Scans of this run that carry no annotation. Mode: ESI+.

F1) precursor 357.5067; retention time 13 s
MZ: 163.0251 189.0430 205.0396 245.0508 246.0542 247.0495 263.0628 264.0622 265.0601 307.0663
RA: 22.79 28.22 34.50 37.79 55.81 100.00 38.99 42.46 60.45 32.50

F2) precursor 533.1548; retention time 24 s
MZ: 182.0334 191.0388 200.0445 263.0602 272.0638 281.0699 321.0495 344.0889 353.0911 362.0963
RA: 16.04 32.52 18.85 20.42 40.01 20.68 10.55 14.64 41.02 100.00

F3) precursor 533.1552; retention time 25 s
MZ: 182.0334 191.0391 200.0429 263.0588 272.0645 281.0713 321.0497 344.0843 353.0909 362.0973
RA: 17.69 49.88 28.37 28.69 51.03 21.45 17.20 14.49 46.04 100.00

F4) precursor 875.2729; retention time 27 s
MZ: 353.0941 362.0970 363.0997 533.1559 533.6554
RA: 3.18 100.00 9.86 11.40 5.05

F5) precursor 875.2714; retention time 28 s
MZ: 353.0892 362.0969 363.0998 533.1516 533.6581
RA: 3.16 100.00 7.20 12.26 4.63

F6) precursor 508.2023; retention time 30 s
MZ: 120.0814 121.0845 131.0472 149.0585 163.0618 166.0867 167.0885 365.1049
RA: 100.00 11.97 4.46 6.35 5.59 73.73 3.61 5.72

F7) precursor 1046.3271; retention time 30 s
MZ: 163.0590 325.1135 343.1231 362.0975 363.0980 365.1037 533.1553 533.6546 534.1579
RA: 5.19 4.82 7.08 100.00 8.23 17.77 43.85 17.04 4.35

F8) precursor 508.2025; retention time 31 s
MZ: 103.0542 120.0820 121.0831 131.0513 149.0590 166.0866 167.0913 365.1021
RA: 5.18 100.00 4.66 5.75 3.87 60.79 3.52 9.85

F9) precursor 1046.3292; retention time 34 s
MZ: 163.0601 325.1143 343.1232 362.0960 363.0961 365.1079 366.1110 533.1550 533.6526 534.1560
RA: 4.64 6.02 4.56 100.00 10.08 19.03 3.30 37.96 17.42 5.27

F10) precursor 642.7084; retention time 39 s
MZ: 182.0345 191.0364 272.0683 281.0729 344.0865 353.0913 362.0970 363.0943 364.0864 480.1279
RA: 4.61 8.48 25.61 4.73 4.11 11.83 100.00 7.21 5.85 4.37

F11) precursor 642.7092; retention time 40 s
MZ: 200.0623 209.0476 261.0274 263.0541 272.0655 281.0673 344.0775 362.0970 363.1040 365.1041
RA: 6.59 6.12 8.03 6.91 9.05 24.82 14.38 100.00 13.45 18.09

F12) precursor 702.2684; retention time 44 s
MZ: 145.0501 163.0590 272.0636 281.0719 325.1148 326.1160 343.1252 353.0891 362.0962 365.1073
RA: 19.65 37.40 11.15 5.19 16.74 4.94 5.21 14.17 100.00 21.75

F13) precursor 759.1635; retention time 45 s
MZ: 279.0387 321.0479 365.1034 381.0708 417.0475 435.0561 436.0620 483.0981 484.1055 603.1470
RA: 44.04 51.42 14.99 10.53 27.32 42.38 16.78 100.00 15.67 48.39

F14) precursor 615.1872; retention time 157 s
MZ: 301.0723 302.0748 337.1035 338.1061 339.1027 353.3101 371.0716
RA: 11.55 9.51 100.00 23.88 4.64 3.44 3.47

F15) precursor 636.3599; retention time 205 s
MZ: 110.0712 181.1002 183.1489 208.1063 211.1445 252.1076 294.1816 420.2298 420.7312 448.2303
RA: 63.67 56.25 59.62 55.81 48.93 71.19 66.21 100.00 44.65 78.61

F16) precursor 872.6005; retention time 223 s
MZ: 86.0989 157.1337 158.1374 183.1523 189.1265 211.1431 240.1342 286.1763 287.1817 369.1963
RA: 8.56 39.09 12.05 19.21 10.83 27.03 14.44 100.00 12.99 8.50

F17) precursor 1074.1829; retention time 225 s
MZ: 183.1454 189.1267 211.1471 286.1754 287.1793 385.2496 845.3597 845.8195 902.7339 940.1042
RA: 8.22 9.14 20.24 100.00 14.04 10.52 7.29 6.68 9.76 5.55

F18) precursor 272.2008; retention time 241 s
MZ: 121.0648 147.0805 159.0798 171.0802 173.0963 198.1048 213.1257 214.1333 215.1441 272.1995
RA: 12.35 24.32 10.06 33.64 19.38 12.41 72.66 9.80 64.21 100.00

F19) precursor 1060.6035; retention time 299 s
MZ: 115.0881 183.1490 198.1231 211.1474 226.1191 323.1736 354.1739 436.2562 470.2476 598.3105
RA: 18.58 40.21 24.68 47.41 100.00 21.63 21.47 33.52 21.57 20.29

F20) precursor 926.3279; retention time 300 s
MZ: 183.1505 198.1264 211.1444 217.1358 226.1187 323.1721 410.2393 436.2540 507.2263 624.3713
RA: 39.72 19.43 46.78 16.75 100.00 25.24 17.90 16.98 19.17 16.86

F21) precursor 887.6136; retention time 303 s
MZ: 110.0727 183.1499 198.1276 211.1453 226.1185 227.1192 323.1690 339.2042 340.1628 624.3669
RA: 19.98 43.87 24.18 49.98 100.00 17.24 19.32 17.49 17.68 15.65

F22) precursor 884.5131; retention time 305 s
MZ: 110.0717 183.1500 211.1435 226.1181 226.1548 268.1622 323.1740 327.1682 354.1783 436.2493
RA: 16.37 40.36 39.92 100.00 22.63 15.82 24.50 19.95 16.05 21.13

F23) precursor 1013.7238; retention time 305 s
MZ: 183.1494 211.1427 226.1175 227.1221 245.1295 354.1765 436.2537 453.2511 511.2864 598.3162
RA: 37.82 44.24 100.00 18.47 18.40 18.74 20.56 14.39 18.47 14.73

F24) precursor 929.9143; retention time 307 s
MZ: 110.0713 183.1500 198.1217 211.1454 226.1181 245.1270 323.1714 354.1750 507.2325 511.2873
RA: 22.74 45.19 14.26 29.13 100.00 17.49 22.94 17.54 14.98 14.70

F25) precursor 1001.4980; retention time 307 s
MZ: 115.0870 169.1337 183.1485 211.1439 226.1184 323.1703 354.1756 436.2565 453.2411 511.2803
RA: 23.71 23.49 41.70 44.95 100.00 30.62 22.09 21.19 21.98 25.44

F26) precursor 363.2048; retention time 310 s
MZ: 201.0845 219.0910 220.0905 237.1008 239.1018 247.0808 255.1101 255.1532 301.0527 310.2863
RA: 10.57 24.39 9.33 100.00 6.85 6.02 21.39 5.97 5.85 5.67

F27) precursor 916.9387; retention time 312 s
MZ: 183.1485 198.1228 211.1433 226.1194 323.1759 436.2530 453.2466 507.2202 511.2857 624.3687
RA: 64.45 23.67 72.41 100.00 28.34 38.53 21.14 21.33 27.86 22.19

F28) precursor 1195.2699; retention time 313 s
MZ: 183.1485 211.1451 226.1194 268.1291 286.1390 323.1694 327.1658 381.2175 399.2225 436.2538
RA: 48.19 39.21 100.00 27.39 42.80 34.08 26.42 30.83 32.13 35.21

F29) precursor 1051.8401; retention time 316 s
MZ: 183.1493 198.1252 211.1447 226.1186 323.1736 354.1770 436.2540 453.2461 511.2906 624.3727
RA: 25.54 23.36 41.75 100.00 31.76 26.37 25.32 26.90 19.84 24.08

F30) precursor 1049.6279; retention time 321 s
MZ: 169.1322 183.1487 198.1236 211.1442 226.1174 226.1563 323.1711 367.2342 436.2553 453.2433
RA: 22.50 52.29 41.53 32.06 100.00 22.58 41.36 28.98 28.47 28.86

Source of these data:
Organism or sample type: Homo sapiens
Acquired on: maXis
Clinical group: healthy
Method: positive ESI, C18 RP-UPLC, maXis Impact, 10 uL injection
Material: breast milk
Extract: methanol-water (4:1)
Tags: breast milk, GNPS, SEED CMI
